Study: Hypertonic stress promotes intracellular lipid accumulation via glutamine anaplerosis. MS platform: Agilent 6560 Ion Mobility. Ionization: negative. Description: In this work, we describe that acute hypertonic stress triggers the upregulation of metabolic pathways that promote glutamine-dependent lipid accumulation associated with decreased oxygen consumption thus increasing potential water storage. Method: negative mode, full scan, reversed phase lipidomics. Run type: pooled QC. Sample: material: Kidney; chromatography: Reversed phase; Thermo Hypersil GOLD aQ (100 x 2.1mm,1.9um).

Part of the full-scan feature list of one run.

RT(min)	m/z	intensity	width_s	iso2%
10.55	415.0152	1.4e4	330	-
10.55	537.0227	1.1e4	291	-
10.55	232.9851	8.4e3	117	-
10.58	363.0091	1.3e4	331	-
10.58	447.0190	1.2e4	226	-
10.58	336.9986	1.1e4	7	-
10.58	443.0161	1.1e4	41	-
10.58	425.0167	9.9e3	7	-
10.58	789.5460	8.4e3	55	-
10.60	273.0097	1.2e4	56	-
10.60	445.0162	1.1e4	327	-
10.61	319.0029	1.7e4	86	-
10.61	481.0180	1.2e4	324	-
10.61	678.4711	1.0e4	11	-
10.61	260.9990	8.0e3	29	-
10.63	453.0149	1.2e4	183	-
10.63	429.0162	1.1e4	155	-
10.63	738.5069	8.6e3	14	-
10.65	734.4817	1.4e4	14	-
10.66	229.1442	7.8e3	88	-
10.68	254.9879	1.2e4	15	-
10.68	313.0058	1.2e4	78	-
10.68	451.0193	1.1e4	9	-
10.68	794.5503	1.0e4	5	-
10.68	539.0251	9.3e3	64	-
10.70	564.4031	2.3e4	9	-
10.70	341.0054	2.0e4	278	-
10.70	230.9879	1.2e4	112	-
10.70	347.0082	1.2e4	93	-
10.70	305.0209	1.1e4	15	-
10.70	304.9978	1.1e4	15	-
10.70	367.0095	1.1e4	270	-
10.70	489.0194	1.1e4	113	-
10.70	255.0054	9.0e3	9	-
10.71	856.5063	1.8e4	20	-
10.71	650.4039	1.3e4	9	-
10.71	325.0017	1.2e4	99	-
10.71	845.5880	1.2e4	9	-
10.71	917.5386	1.0e4	8	-
10.71	680.4146	9.7e3	8	-
10.71	233.0039	9.5e3	126	-
10.71	243.0044	8.1e3	18	-
10.73	369.0059	1.4e4	35	-
10.73	455.0159	1.3e4	325	-
10.73	569.0263	1.3e4	274	-
10.73	613.0286	1.1e4	322	-
10.73	271.0002	9.7e3	11	-
10.75	405.0148	1.7e4	326	-
10.75	257.0035	1.1e4	327	-
10.75	893.0554	8.2e3	320	-
10.76	423.0114	1.4e4	324	-
10.76	274.9986	1.3e4	69	-
10.78	927.5362	1.3e4	36	-
10.78	305.0068	1.2e4	25	-
10.78	397.0135	1.1e4	352	-
10.78	212.9972	8.7e3	90	-
10.78	804.5690	8.0e3	41	-
10.80	611.0305	1.2e4	157	-
10.80	361.0097	1.2e4	321	-
10.80	284.9985	1.1e4	9	-
10.80	287.0117	1.1e4	9	-
10.80	325.0033	1.0e4	22	-
10.80	741.0409	1.0e4	323	-
10.80	877.0541	8.3e3	318	-
10.81	276.9964	1.4e4	87	-
10.81	467.0161	1.3e4	23	-
10.81	515.0214	1.3e4	331	-
10.81	451.0159	1.2e4	5	-
10.81	501.0218	1.2e4	101	-
10.81	517.0204	1.1e4	329	-
10.81	615.0302	9.8e3	65	-
10.81	409.0103	9.8e3	47	-
10.83	291.0062	1.8e4	279	-
10.83	373.0105	1.8e4	325	-
10.83	259.0013	1.7e4	217	-
10.83	226.9967	1.6e4	181	-
10.83	349.0070	1.3e4	124	-
10.83	317.0043	1.3e4	170	-
10.83	385.0109	1.2e4	326	-
10.83	601.0292	1.2e4	325	-
10.83	561.0273	1.2e4	322	-
10.83	303.0046	1.2e4	18	-
10.83	335.0060	1.1e4	50	-
10.83	293.0027	1.1e4	7	-
10.83	591.0297	1.1e4	270	-
10.83	231.0043	1.0e4	20	-
10.83	252.9910	9.3e3	139	-
10.83	369.0333	9.2e3	17	-
10.83	635.0347	9.2e3	41	-
10.85	289.0070	1.3e4	85	-
10.85	529.0245	1.2e4	353	-
10.85	435.0140	1.2e4	243	-
10.85	559.0268	1.2e4	323	-
10.85	499.0194	1.2e4	320	-
10.85	419.0149	1.1e4	150	-
10.85	531.0219	1.1e4	325	-
10.85	543.0262	1.1e4	157	-
10.85	228.9911	8.3e3	16	-
10.85	963.0615	8.0e3	319	-
10.85	207.0011	7.9e3	16	-
10.85	261.0026	7.7e3	7	-
10.86	239.0598	2.0e4	7	-
10.86	391.0070	1.6e4	221	-
10.86	194.9897	1.5e4	92	-
10.86	241.0076	1.4e4	91	-
10.86	421.0130	1.3e4	227	-
10.86	247.0006	1.3e4	332	-
10.86	273.0091	1.2e4	7	-
10.86	527.0237	1.2e4	327	-
10.86	439.0143	1.0e4	331	-
10.86	313.0786	8.2e3	4	-
10.88	465.0179	1.5e4	333	-
10.88	898.5611	1.4e4	9	-
10.88	349.0098	1.2e4	12	-
10.88	754.5039	1.1e4	9	-
10.90	353.0083	1.1e4	32	-
10.91	451.0177	1.1e4	15	-
10.91	337.0093	1.1e4	12	-
10.93	230.9967	1.3e4	6	-
10.93	665.0356	1.0e4	131	-
10.95	331.0041	1.4e4	319	-
10.95	417.0131	1.2e4	318	-
10.95	597.0286	1.1e4	341	-
10.95	427.0164	1.1e4	17	-
10.95	377.0098	1.0e4	167	-
10.95	861.0530	9.0e3	148	-
10.95	311.0059	8.2e3	37	-
10.96	1173.7611	1.4e4	6	-
10.96	411.0132	1.1e4	63	-
10.96	525.0238	1.1e4	64	-
10.96	709.0383	1.0e4	87	-
10.96	365.0109	1.0e4	9	-
10.96	425.0142	1.0e4	32	-
10.96	785.0462	9.5e3	318	-
10.96	679.5332	8.4e3	5	-
10.96	271.0044	8.2e3	5	-
10.98	301.0054	1.4e4	281	-
10.98	483.0182	1.2e4	37	-
10.98	511.0236	1.1e4	224	-
10.98	471.0168	1.1e4	179	-
10.98	441.0127	1.1e4	105	-
10.98	739.0425	1.1e4	319	-
10.98	295.0023	1.1e4	49	-
10.98	509.0222	1.1e4	34	-
10.98	655.0352	1.0e4	318	-
10.98	228.9914	8.6e3	8	-
10.98	212.9994	8.3e3	11	-
10.98	774.5227	8.1e3	6	-
10.99	650.4040	1.8e4	8	-
10.99	351.0077	1.7e4	275	-
10.99	280.9997	1.5e4	110	-
10.99	680.4146	1.5e4	8	-
10.99	563.0249	1.2e4	324	-
10.99	413.0131	1.2e4	88	-
10.99	321.0088	1.2e4	9	-
10.99	379.0091	1.2e4	74	-
10.99	463.0177	1.2e4	333	-
10.99	493.0217	1.1e4	115	-
10.99	523.0216	1.1e4	80	-
10.99	645.0316	1.1e4	281	-
10.99	403.0120	1.1e4	85	-
10.99	599.0275	1.0e4	283	-
10.99	607.0318	1.0e4	284	-
10.99	264.9910	9.9e3	6	-
10.99	713.0386	9.8e3	320	-
10.99	521.0222	9.8e3	37	-
10.99	753.0439	9.6e3	330	-
10.99	747.0422	9.5e3	123	-
10.99	218.9975	9.0e3	11	-
10.99	846.5821	8.6e3	8	-
10.99	265.0086	8.1e3	6	-
10.99	810.5166	7.8e3	5	-
11.01	355.0136	1.7e4	84	-
11.01	286.9997	1.3e4	17	-
11.01	371.0102	1.3e4	137	-
11.01	503.0195	1.1e4	325	-
11.01	621.0322	1.0e4	19	-
11.01	715.0402	9.6e3	43	-
11.01	865.0531	9.1e3	318	-
11.01	895.0555	8.9e3	242	-
11.03	883.0538	9.1e3	241	-
11.03	857.0521	8.4e3	309	-
11.03	233.0045	7.8e3	8	-
11.04	475.0194	1.1e4	238	-
11.04	231.0040	9.8e3	7	-
11.04	254.9879	9.8e3	6	-
11.04	745.0410	9.2e3	320	-
11.04	255.0054	8.8e3	5	-
11.08	825.0490	9.3e3	320	-
11.08	901.0551	8.9e3	319	-
11.08	887.0541	8.3e3	324	-
11.13	609.5449	2.5e4	12	-
11.13	538.3946	2.2e4	6	-
11.13	565.5188	1.9e4	21	-
11.13	495.4411	1.8e4	12	-
11.13	692.4643	1.6e4	7	-
11.13	523.4722	1.5e4	12	-
11.13	511.3985	1.5e4	9	-
11.13	539.3946	1.4e4	8	-
11.13	551.4668	1.4e4	11	-
11.13	415.2325	1.4e4	11	-
11.13	453.3945	1.3e4	15	-
11.13	285.2068	1.3e4	13	-
11.13	608.2909	1.1e4	9	-
11.13	271.1907	1.1e4	10	-
11.13	355.2479	1.0e4	8	-
11.14	621.5447	2.3e4	10	-
11.14	593.5148	2.2e4	11	-
11.14	864.5962	2.1e4	8	-
11.14	695.5919	1.8e4	9	-
11.14	609.4996	1.8e4	7	-
11.14	663.5840	1.8e4	10	-
11.14	735.6128	1.8e4	10	-
11.14	459.2276	1.7e4	14	-
11.14	780.5184	1.7e4	8	-
11.14	1211.7522	1.5e4	5	-
11.14	639.5549	1.5e4	8	-
11.14	579.5325	1.5e4	10	-
11.14	735.6452	1.4e4	9	-
11.14	585.3084	1.3e4	7	-
11.14	357.1901	1.3e4	11	-
11.14	577.5182	1.3e4	8	-
11.14	791.6547	1.2e4	9	-
11.14	739.6038	1.2e4	7	-
11.14	581.5442	1.2e4	8	-
11.14	583.3102	1.1e4	7	-
11.14	691.3581	1.1e4	6	-
11.14	725.5885	1.1e4	8	-
11.14	339.1989	1.1e4	6	-
11.14	863.6908	1.1e4	7	-
11.14	586.2756	1.1e4	6	-
11.14	567.4962	1.1e4	8	-
11.14	733.6241	1.1e4	8	-
11.14	509.4192	1.1e4	9	-
11.14	567.4612	1.1e4	9	-
11.14	805.6509	1.1e4	7	-
11.14	545.2533	1.1e4	6	-
11.14	688.3456	1.1e4	6	-
11.14	535.3122	1.1e4	5	-
11.14	644.3178	1.1e4	6	-
11.14	299.1498	1.1e4	9	-
11.14	739.6404	1.1e4	7	-
11.14	763.6264	1.1e4	4	-
11.14	598.3053	1.0e4	5	-
11.14	568.2629	1.0e4	7	-
11.14	433.2426	1.0e4	8	-
11.14	570.2778	1.0e4	8	-
11.14	425.3264	1.0e4	8	-
11.14	439.3776	9.8e3	10	-
11.14	552.2661	9.7e3	8	-
11.14	508.4809	9.7e3	9	-
11.14	625.4991	9.0e3	7	-
11.14	369.2640	8.8e3	9	-
11.16	705.4699	2.2e4	6	-
11.16	489.2724	2.1e4	11	-
11.16	111.0450	2.0e4	10	-
11.16	127.0400	2.0e4	11	-
11.16	793.4848	1.9e4	7	-
11.16	807.5221	1.9e4	7	-
11.16	793.6595	1.7e4	10	-
11.16	677.5688	1.6e4	10	-
11.16	613.3198	1.6e4	7	-
11.16	447.2222	1.6e4	9	-
11.16	273.1339	1.5e4	12	-
11.16	547.3119	1.5e4	4	-
11.16	139.0763	1.5e4	6	-
11.16	481.4266	1.5e4	12	-
11.16	563.3052	1.5e4	9	-
11.16	129.0555	1.5e4	9	-
11.16	503.2849	1.4e4	8	-
11.16	581.3095	1.4e4	7	-
11.16	403.1969	1.4e4	12	-
11.16	567.2932	1.4e4	6	-
11.16	445.2428	1.3e4	9	-
11.16	621.3279	1.3e4	6	-
11.16	851.6865	1.3e4	9	-
11.16	587.3103	1.3e4	8	-
11.16	487.2505	1.3e4	9	-
11.16	792.5512	1.3e4	6	-
11.16	639.3431	1.3e4	8	-
11.16	449.2386	1.3e4	8	-
11.16	503.2453	1.3e4	7	-
11.16	143.0712	1.3e4	5	-
11.16	673.3482	1.3e4	7	-
11.16	511.2608	1.2e4	6	-
11.16	603.3149	1.2e4	7	-
11.16	687.3532	1.2e4	6	-
11.16	849.6930	1.2e4	8	-
11.16	199.0065	1.2e4	10	-
11.16	383.2795	1.2e4	9	-
11.16	607.3141	1.2e4	6	-
11.16	575.3449	1.2e4	6	-
11.16	631.3224	1.2e4	6	-
11.16	749.3933	1.2e4	6	-
11.16	865.6967	1.2e4	9	-
11.16	201.0768	1.2e4	6	-
11.16	527.2712	1.2e4	9	-
11.16	329.1600	1.2e4	9	-
11.16	619.3152	1.2e4	7	-
11.16	677.3559	1.2e4	7	-
11.16	475.2549	1.2e4	9	-
11.16	680.5821	1.2e4	8	-
11.16	637.3283	1.2e4	8	-
11.16	169.0867	1.2e4	6	-
11.16	655.3424	1.2e4	6	-
11.16	345.1554	1.2e4	10	-
11.16	315.1444	1.1e4	8	-
11.16	641.3420	1.1e4	7	-
11.16	521.2575	1.1e4	8	-
11.16	529.2557	1.1e4	6	-
11.16	657.3495	1.1e4	6	-
11.16	703.3618	1.1e4	5	-
11.16	629.3250	1.1e4	7	-
11.16	830.4717	1.1e4	4	-
11.16	533.2559	1.1e4	5	-
11.16	463.2447	1.1e4	8	-
11.16	515.2464	1.1e4	5	-
11.16	327.2171	1.0e4	7	-
11.16	701.3749	1.0e4	5	-
11.16	509.4557	1.0e4	8	-
11.16	447.2579	1.0e4	6	-
11.16	681.3679	1.0e4	5	-
11.16	441.3211	9.9e3	9	-
11.16	445.2064	9.9e3	8	-
11.16	481.3502	9.8e3	8	-
11.16	501.3032	9.7e3	5	-
11.16	469.3513	9.2e3	8	-
11.16	708.6007	9.0e3	7	-
11.18	788.5352	2.4e4	10	-
11.18	758.5205	2.1e4	5	-
11.18	581.5130	2.1e4	12	-
11.18	808.5437	2.0e4	9	-
11.18	185.0815	2.0e4	10	-
11.18	511.3245	2.0e4	7	-
11.18	145.0505	1.9e4	10	-
11.18	813.4816	1.9e4	9	-
11.18	691.5872	1.9e4	10	-
11.18	747.3842	1.8e4	7	-
11.18	740.5179	1.8e4	8	-
11.18	768.5547	1.8e4	6	-
11.18	869.5176	1.7e4	10	-
11.18	431.2280	1.7e4	11	-
11.18	679.6182	1.7e4	11	-
11.18	215.0921	1.7e4	11	-
11.18	608.5669	1.6e4	10	-
11.18	823.6615	1.6e4	10	69
11.18	807.6594	1.6e4	10	86
11.18	777.6619	1.6e4	8	-
11.18	765.6269	1.6e4	9	94
11.18	553.4856	1.6e4	11	-
11.18	605.5499	1.6e4	11	-
11.18	297.1530	1.6e4	10	-
11.18	806.5172	1.5e4	6	-
11.18	265.1480	1.5e4	8	-
11.18	507.2781	1.5e4	6	-
11.18	810.5543	1.4e4	7	-
11.18	521.4929	1.4e4	14	-
11.18	617.3202	1.4e4	8	-
11.18	579.4981	1.3e4	10	-
11.18	601.3114	1.3e4	7	-
11.18	533.2947	1.3e4	7	-
11.18	523.2745	1.3e4	7	-
11.18	517.2627	1.3e4	8	-
11.18	723.6429	1.3e4	7	-
11.18	137.0606	1.3e4	5	-
11.18	689.3574	1.3e4	8	-
11.18	373.1857	1.3e4	13	-
11.18	623.5208	1.3e4	6	-
11.18	519.2792	1.3e4	6	-
11.18	605.3526	1.2e4	8	-
11.18	645.3249	1.2e4	6	-
11.18	625.3420	1.2e4	7	-
11.18	659.3423	1.2e4	7	-
11.18	493.2638	1.2e4	6	-
11.18	549.3271	1.2e4	8	-
11.18	501.2676	1.2e4	7	-
11.18	867.6916	1.2e4	8	-
11.18	599.3125	1.2e4	6	-
11.18	559.2823	1.2e4	6	-
11.18	341.2323	1.2e4	9	-
11.18	529.2991	1.2e4	8	-
11.18	359.1695	1.2e4	9	-
11.18	591.5319	1.1e4	7	-
11.18	569.3024	1.1e4	6	-
11.18	671.3464	1.1e4	5	-
11.18	299.2219	1.1e4	9	-
11.18	837.6778	1.1e4	7	-
11.18	679.3648	1.1e4	6	-
11.18	835.6782	1.1e4	8	-
11.18	341.1836	1.1e4	7	-
11.18	715.3851	1.1e4	5	-
11.18	501.2307	1.1e4	6	-
11.18	630.3128	1.1e4	6	-
11.18	610.5470	1.1e4	9	-
11.18	465.2335	1.1e4	5	-
11.18	543.2847	1.0e4	8	-
11.18	699.3780	1.0e4	6	-
11.18	717.3758	1.0e4	7	-
11.18	713.3810	1.0e4	7	-
11.18	477.2691	1.0e4	6	-
